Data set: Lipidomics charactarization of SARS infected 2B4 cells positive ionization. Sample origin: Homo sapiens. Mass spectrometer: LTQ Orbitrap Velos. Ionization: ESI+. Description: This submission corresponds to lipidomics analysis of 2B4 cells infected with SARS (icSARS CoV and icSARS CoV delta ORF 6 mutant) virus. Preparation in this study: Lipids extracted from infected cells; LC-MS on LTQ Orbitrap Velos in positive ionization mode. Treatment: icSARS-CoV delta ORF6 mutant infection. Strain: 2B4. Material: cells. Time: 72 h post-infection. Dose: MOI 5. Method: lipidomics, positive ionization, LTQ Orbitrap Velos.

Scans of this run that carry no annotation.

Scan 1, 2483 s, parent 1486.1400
(692.5932 58)
(693.5830 75)
(694.5962 39)
(706.6509 8)
(707.5683 7)
(708.6924 5)
(717.7156 5)
(718.6185 61)
(719.6104 100)
(720.5922 69)
(732.6464 9)
(733.7135 7)
(734.6829 8)
(744.6749 4)
(766.6120 55)
(767.6157 70)
(768.6028 50)
(769.6807 6)
(770.6925 4)
(780.7277 13)
(781.6610 13)
(782.7362 10)
(792.6165 43)
(793.6980 75)
(794.6235 58)
(806.6918 5)
(807.7386 13)
(808.7191 8)
(876.6981 4)
(903.7825 4)
(949.7036 4)
(950.6956 13)
(951.7363 7)
(976.7435 9)
(977.6968 9)
(1427.1808 21)

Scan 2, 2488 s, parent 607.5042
(135.0662 1)
(149.1290 1)
(171.0530 1)
(185.0592 1)
(199.1585 1)
(225.1003 1)
(261.2838 2)
(265.2334 1)
(267.2288 2)
(277.2238 2)
(279.2107 45)
(291.2397 1)
(293.2484 1)
(309.1745 2)
(495.2570 10)
(533.5780 1)
(551.3167 100)
(552.3284 4)
(589.4800 5)

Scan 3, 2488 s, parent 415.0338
(91.0484 3)
(117.1451 2)
(119.0508 100)
(127.0061 7)
(133.0103 6)
(151.0493 2)
(247.0338 3)
(259.1412 2)
(277.0941 8)
(279.1259 3)
(295.1006 25)
(326.9743 42)
(344.9076 3)
(397.3273 4)
(399.0346 2)

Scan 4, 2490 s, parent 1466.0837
(692.6624 29)
(693.6163 77)
(694.6351 32)
(706.7191 30)
(707.6935 10)
(708.5721 7)
(718.5747 84)
(719.6493 91)
(720.6860 62)
(721.5309 13)
(732.6256 23)
(733.5762 46)
(734.6110 24)
(746.6643 100)
(747.6583 58)
(748.7162 55)
(749.7886 10)
(758.4386 9)
(759.5458 8)
(760.6228 34)
(761.6749 9)
(762.6986 13)
(772.6069 20)
(773.5862 42)
(774.6979 46)
(786.8422 10)
(787.7883 9)
(788.6632 7)
(817.7716 5)
(871.6223 6)
(876.7499 9)
(902.8226 6)
(929.7640 6)
(930.6721 14)
(956.7804 8)
(1407.1576 18)

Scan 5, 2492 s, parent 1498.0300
(692.5812 14)
(704.6187 2)
(705.8895 7)
(706.6791 32)
(716.6221 14)
(718.6064 5)
(720.6190 6)
(730.5175 3)
(731.7584 4)
(732.5593 88)
(733.5789 3)
(746.6234 15)
(766.5856 100)
(767.5967 2)
(770.8336 2)
(780.6699 20)
(782.5970 20)
(792.7070 48)
(793.7281 9)
(794.6436 2)
(795.5776 3)
(806.7875 8)
(807.6508 2)
(820.8271 2)
(830.9377 2)
(851.7902 3)
(871.8773 2)
(889.7356 4)
(891.8734 2)
(915.7054 6)
(949.6425 8)
(965.6844 4)
(975.7863 5)
(978.6305 3)
(989.8480 3)
(1439.1062 7)

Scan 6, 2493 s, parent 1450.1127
(690.5473 1)
(691.7701 2)
(692.5721 57)
(704.6490 4)
(706.6976 11)
(707.4674 2)
(708.6614 1)
(716.5598 9)
(717.6086 7)
(718.6040 100)
(719.6515 2)
(730.7166 2)
(731.7482 3)
(732.5781 76)
(733.5719 11)
(734.5841 9)
(744.7175 8)
(746.0555 2)
(746.6753 14)
(747.5922 3)
(748.7172 1)
(758.5699 46)
(759.6638 2)
(760.6845 2)
(772.5491 7)
(875.7135 2)
(901.7147 2)
(915.6085 8)
(916.7653 1)
(930.7318 2)
(941.7305 7)
(1391.1085 10)

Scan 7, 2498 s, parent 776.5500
(184.0033 4)
(292.2416 1)
(293.2497 2)
(385.2515 18)
(386.2628 33)
(387.2606 22)
(390.2507 69)
(391.2484 100)
(392.2517 53)
(416.2499 1)
(509.2706 1)
(510.2917 1)
(591.5468 5)
(607.5033 2)
(635.5351 9)
(757.5573 3)
(758.5537 28)

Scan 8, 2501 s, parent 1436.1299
(690.6787 1)
(692.6123 6)
(716.6496 4)
(717.6168 6)
(718.6082 100)
(719.5534 11)
(720.5846 7)
(731.7087 2)
(732.6902 14)
(733.6836 1)
(743.7148 1)
(744.6278 8)
(746.6375 1)
(803.7560 1)
(900.6772 1)
(901.6870 6)
(1377.0872 4)

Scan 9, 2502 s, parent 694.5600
(124.9992 2)
(184.0725 100)
(185.0761 27)
(186.0768 12)

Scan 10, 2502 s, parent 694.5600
(184.0353 100)
(185.0280 33)
(186.0321 14)
(484.3784 1)
(638.4331 3)

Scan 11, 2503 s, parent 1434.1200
(690.6025 3)
(692.6425 15)
(716.5645 62)
(717.5409 7)
(718.5704 100)
(719.3342 5)
(730.5651 12)
(731.6186 1)
(732.6252 11)
(742.5914 13)
(744.6025 4)
(756.5930 2)
(899.7087 8)
(901.8538 3)
(925.6783 2)
(1375.1351 5)

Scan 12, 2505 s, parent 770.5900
(184.0065 70)
(184.9961 17)
(186.0125 6)
(386.2242 5)
(487.2383 2)
(505.2322 4)
(629.5381 20)
(647.5227 11)
(710.5848 1)
(711.5034 2)
(727.4844 100)
(728.3434 2)

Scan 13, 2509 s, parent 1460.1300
(691.7325 1)
(692.5635 43)
(693.5478 9)
(694.6354 4)
(706.6369 7)
(716.6408 17)
(717.5969 6)
(718.5700 100)
(730.5697 2)
(732.6533 10)
(742.5749 69)
(743.5846 6)
(744.5687 25)
(745.6848 1)
(756.5693 10)
(758.6673 3)
(766.6512 4)
(767.7301 9)
(768.5964 55)
(769.5939 3)
(770.6295 1)
(782.6274 9)
(803.7842 1)
(827.6241 1)
(866.6578 1)
(875.7920 2)
(899.6533 3)
(901.7161 5)
(925.6274 7)
(927.7030 1)
(951.7172 5)
(1401.1383 10)

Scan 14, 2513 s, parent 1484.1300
(526.2882 1)
(690.5217 3)
(691.5702 1)
(692.5933 38)
(693.7769 1)
(706.6614 4)
(716.5770 29)
(717.6041 5)
(718.6184 100)
(719.8313 1)
(730.6344 4)
(732.6543 9)
(742.6737 18)
(756.6354 2)
(766.5912 71)
(767.5701 7)
(768.6296 56)
(780.6179 13)
(781.6195 1)
(782.6436 6)
(792.6995 34)
(793.7188 3)
(794.7533 5)
(806.6372 6)
(875.7512 1)
(899.6866 3)
(901.7678 5)
(925.7262 1)
(949.7450 7)
(951.8058 2)
(975.7716 3)
(1425.1584 11)

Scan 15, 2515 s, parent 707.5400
(184.0240 100)
(185.0172 21)
(186.0345 2)
(561.6161 2)
(566.5798 2)
(583.5964 2)
(595.3983 3)
(648.5717 1)
(651.4633 28)
(689.6262 1)

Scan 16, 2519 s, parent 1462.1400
(690.6669 2)
(692.6067 11)
(693.6141 15)
(694.6923 7)
(704.6315 3)
(707.7189 2)
(716.6235 12)
(717.6851 2)
(718.6420 100)
(719.6309 37)
(720.6293 23)
(730.6298 2)
(732.6179 15)
(733.6877 4)
(734.7064 4)
(742.6352 15)
(743.6655 24)
(744.6483 100)
(745.6619 4)
(746.6371 14)
(756.6228 3)
(757.6897 4)
(758.6524 15)
(760.6105 2)
(768.6168 11)
(769.6471 19)
(770.6478 13)
(772.6416 4)
(783.7352 4)
(784.6669 3)
(868.7195 2)
(901.6990 6)
(902.7175 2)
(926.7667 3)
(927.7272 11)
(1403.1189 13)

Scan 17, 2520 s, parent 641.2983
(221.1427 2)
(249.2065 1)
(267.1992 32)
(303.1782 11)
(304.2018 2)
(339.9981 11)
(355.3333 1)
(529.3524 9)
(570.4991 7)
(571.4847 3)
(584.3633 6)
(585.4178 100)
(586.0924 3)
(622.6575 2)
(623.6526 10)
(624.2902 44)

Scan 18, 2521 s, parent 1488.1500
(692.6943 3)
(693.6893 5)
(694.5975 3)
(716.5746 6)
(718.6274 52)
(719.6206 87)
(720.6187 51)
(732.6140 9)
(733.6349 12)
(734.6255 10)
(742.6763 14)
(743.6997 4)
(744.6183 18)
(745.6583 8)
(746.6339 16)
(756.6187 3)
(758.7183 4)
(760.6616 2)
(768.6404 63)
(769.6309 100)
(770.6239 66)
(771.7148 3)
(772.6115 10)
(782.7322 9)
(783.6591 14)
(784.6767 12)
(794.7396 3)
(795.7386 8)
(796.7172 5)
(901.7457 3)
(902.7720 5)
(903.7100 5)
(951.6597 2)
(952.8503 8)
(953.8021 6)
(1429.1979 17)

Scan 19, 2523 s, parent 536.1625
(91.0573 3)
(149.0443 54)
(167.0548 18)
(221.0836 10)
(223.0629 7)
(225.0422 7)
(239.0939 6)
(264.2672 2)
(281.0501 60)
(283.0298 3)
(285.0072 1)
(299.0606 100)
(324.9854 1)
(326.9639 5)
(341.0161 6)
(344.9750 37)
(355.0686 2)
(359.0273 13)
(367.1433 2)
(399.0034 2)
(403.2379 5)
(404.2439 1)
(415.0350 12)
(423.2065 16)
(424.2100 5)
(479.2690 49)
(480.2722 17)

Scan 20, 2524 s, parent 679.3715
(184.0080 12)
(185.0125 1)
(209.2566 1)
(305.2697 18)
(321.9928 34)
(323.2801 100)
(340.3665 1)
(533.4797 1)
(538.6419 3)
(555.5203 2)
(567.3204 6)
(622.5222 2)
(623.4100 38)
(661.4919 12)
(662.3515 84)

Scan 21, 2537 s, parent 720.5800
(184.0314 100)
(185.0181 28)
(186.0322 10)

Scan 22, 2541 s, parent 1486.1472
(692.6333 7)
(706.6815 1)
(717.6790 2)
(718.6031 90)
(719.6614 4)
(720.4821 2)
(732.6500 13)
(742.6166 3)
(743.6942 1)
(744.6573 4)
(767.6793 2)
(768.6305 100)
(769.6400 4)
(770.6988 2)
(782.6571 19)
(794.6462 6)
(803.7971 1)
(892.6013 1)
(901.7468 5)
(951.7521 6)
(977.8242 1)
(1427.1508 8)

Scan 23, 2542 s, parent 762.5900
(184.0438 100)
(185.0415 28)
(186.0362 11)
(378.3223 2)
(404.3838 1)

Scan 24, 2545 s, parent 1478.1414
(717.6349 2)
(718.6150 100)
(719.6099 4)
(720.6597 2)
(732.6714 13)
(733.5642 1)
(734.6654 5)
(735.7112 1)
(736.6281 1)
(743.6537 2)
(744.6256 9)
(746.6361 2)
(758.6130 4)
(759.6098 3)
(760.6279 69)
(761.5736 3)
(762.7404 1)
(774.6598 15)
(803.8046 2)
(901.6411 3)
(943.7756 10)
(1419.1418 7)

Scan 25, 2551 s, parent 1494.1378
(732.6027 2)
(733.6214 4)
(734.6076 87)
(735.6481 2)
(748.6095 12)
(760.5845 100)
(761.6276 5)
(762.6408 2)
(774.6196 16)
(819.7736 1)
(845.7788 1)
(858.6616 1)
(917.7129 6)
(943.6118 6)
(1435.1874 6)

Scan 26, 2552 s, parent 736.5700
(184.0316 100)
(185.0130 33)
(186.0230 12)
(359.2573 5)
(378.2910 19)
(498.3385 1)
(718.5776 3)

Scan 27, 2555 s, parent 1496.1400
(734.5799 57)
(735.5820 98)
(736.5857 52)
(748.6716 9)
(749.6458 13)
(750.6035 8)
(760.6047 55)
(761.6058 100)
(762.6046 63)
(763.6743 1)
(774.6759 7)
(775.6336 14)
(776.6973 10)
(820.7175 1)
(917.7478 3)
(918.7341 4)
(919.6615 5)
(943.6421 2)
(944.7745 6)
(945.6938 4)
(1436.1237 1)
(1437.1860 10)

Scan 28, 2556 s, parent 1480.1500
(718.5959 65)
(719.5874 100)
(720.5784 68)
(721.4844 2)
(732.6676 6)
(733.5889 11)
(734.5696 26)
(735.6035 12)
(736.5986 7)
(744.6276 13)
(745.6364 23)
(746.5881 22)
(747.6749 1)
(748.6483 3)
(749.6100 2)
(750.6465 2)
(758.6530 1)
(759.6655 2)
(760.6110 57)
(761.6072 74)
(762.6011 43)
(763.5887 1)
(774.6218 7)
(775.5977 12)
(776.5981 9)
(804.7357 2)
(846.6555 1)
(901.6578 1)
(902.6461 4)
(903.7161 3)
(918.7579 2)
(919.6116 1)
(943.6616 6)
(944.6548 15)
(945.7325 7)
(1421.2240 12)

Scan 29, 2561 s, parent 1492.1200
(706.6360 3)
(720.5721 1)
(730.7292 1)
(731.6917 8)
(732.5507 90)
(733.6597 1)
(734.6318 15)
(745.6002 2)
(746.6061 15)
(747.7527 1)
(748.6465 3)
(758.5900 20)
(760.6073 100)
(761.6642 10)
(762.6191 2)
(772.6259 3)
(774.5990 15)
(775.7374 1)
(786.7072 3)
(884.6747 1)
(915.6973 7)
(917.6107 1)
(943.6746 11)
(944.7233 11)
(1433.0648 6)

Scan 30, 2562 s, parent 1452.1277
(690.6927 2)
(691.8369 2)
(692.5837 43)
(693.4984 1)
(706.6314 6)
(717.7599 2)
(718.6108 100)
(719.6945 3)
(720.7041 2)
(732.6012 13)
(733.7867 2)
(734.5884 65)
(735.5514 3)
(736.6866 2)
(744.6250 1)
(746.7161 1)
(748.6559 10)
(760.6243 31)
(761.6648 2)
(774.6799 6)
(803.6860 2)
(819.7030 1)
(875.7463 1)
(901.7124 4)
(917.6238 7)
(943.7822 4)
(1393.1313 8)

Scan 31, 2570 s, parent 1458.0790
(690.5222 13)
(692.6121 9)
(693.8628 21)
(704.9123 11)
(716.6523 31)
(736.7496 24)
(763.7135 5)
(768.6844 100)
(780.5657 5)
(782.6780 10)
(931.8655 7)

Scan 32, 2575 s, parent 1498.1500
(704.6348 2)
(734.6466 17)
(735.7090 51)
(736.6326 80)
(737.7135 49)
(738.7167 15)
(739.7208 1)
(748.6809 2)
(749.6426 6)
(750.7160 8)
(751.7283 7)
(752.6774 3)
(753.2899 1)
(760.7020 21)
(761.6580 70)
(762.6217 100)
(763.6513 58)
(764.6359 17)
(765.7062 1)
(766.6061 2)
(774.7069 2)
(775.7865 8)
(776.7059 9)
(777.7755 12)
(778.7457 5)
(847.7479 3)
(848.9323 1)
(861.5957 1)
(918.8280 2)
(919.7739 6)
(920.8049 3)
(922.0437 2)
(944.7869 6)
(945.9722 7)
(946.8956 3)
(1439.1652 8)

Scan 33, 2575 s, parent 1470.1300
(734.6049 58)
(735.5970 100)
(736.5829 58)
(748.5836 9)
(749.6650 14)
(750.6266 10)
(820.7861 2)
(917.7661 2)
(918.6566 6)
(919.6305 5)
(1411.0933 7)

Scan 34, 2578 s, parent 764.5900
(184.0125 100)
(185.0069 55)
(186.0103 55)
(187.0064 14)
(188.0070 3)
(498.3937 1)
(499.3515 2)
(507.4098 1)
(524.4225 1)
(623.5333 5)
(705.4617 6)
(721.5328 2)

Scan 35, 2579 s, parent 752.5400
(266.3177 2)
(267.2838 2)
(293.3007 2)
(361.2603 15)
(362.2598 27)
(363.2448 15)
(364.2576 46)
(365.2534 62)
(366.2598 34)
(387.2989 15)
(388.2826 31)
(389.2894 21)
(390.2652 66)
(391.2656 100)
(392.2858 58)
(512.3066 1)
(583.5892 3)
(609.5533 3)
(610.5712 4)
(611.5624 39)
(693.5068 2)
(734.5631 49)

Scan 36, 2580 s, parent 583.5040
(131.0433 3)
(135.0690 4)
(149.1937 2)
(171.2124 2)
(185.0898 2)
(187.1577 4)
(189.0990 2)
(201.1968 5)
(203.1221 8)
(213.1495 2)
(219.2375 2)
(239.1596 2)
(257.2286 2)
(261.2464 5)
(267.1837 6)
(269.2285 19)
(271.1629 6)
(277.2292 7)
(279.2395 100)
(281.1900 3)
(285.2032 13)
(287.2133 6)
(297.3212 3)
(303.2554 3)
(305.3503 3)
(351.3167 2)
(381.4166 2)
(399.4469 2)
(425.5007 6)
(471.3597 3)
(491.4733 16)
(493.5261 3)
(509.4969 8)
(527.3791 38)
(547.5106 6)
(565.5114 32)

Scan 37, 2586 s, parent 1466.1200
(704.5673 11)
(705.5690 27)
(706.5649 100)
(719.6854 4)
(720.6073 14)
(731.7040 7)
(732.5878 26)
(734.5586 22)
(735.5904 6)
(736.6378 1)
(746.6743 4)
(748.6357 3)
(760.5826 100)
(761.5991 31)
(762.5787 14)
(774.6079 14)
(775.5797 6)
(776.5389 2)
(845.8032 2)
(889.5931 5)
(915.7057 1)
(917.6350 5)
(918.6699 6)
(943.6490 16)
(944.7363 15)
(945.6636 4)
(946.6387 1)
(1407.1323 9)

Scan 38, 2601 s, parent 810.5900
(184.0433 87)
(185.0360 3)
(604.5950 1)
(625.5597 8)
(626.5591 18)
(627.5673 12)
(749.5618 8)
(750.5674 100)
(751.5596 83)
(752.5598 2)
(793.6413 1)

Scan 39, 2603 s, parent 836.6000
(184.0011 100)
(184.9762 11)
(185.9620 2)
(522.3672 1)
(651.5669 39)
(761.5787 3)
(818.8806 1)

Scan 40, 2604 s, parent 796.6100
(183.9950 100)
(184.9922 25)
(185.9892 10)
(422.4765 1)
(655.5611 7)
(737.5615 2)
(753.5125 2)
(778.3445 2)
(779.4216 17)
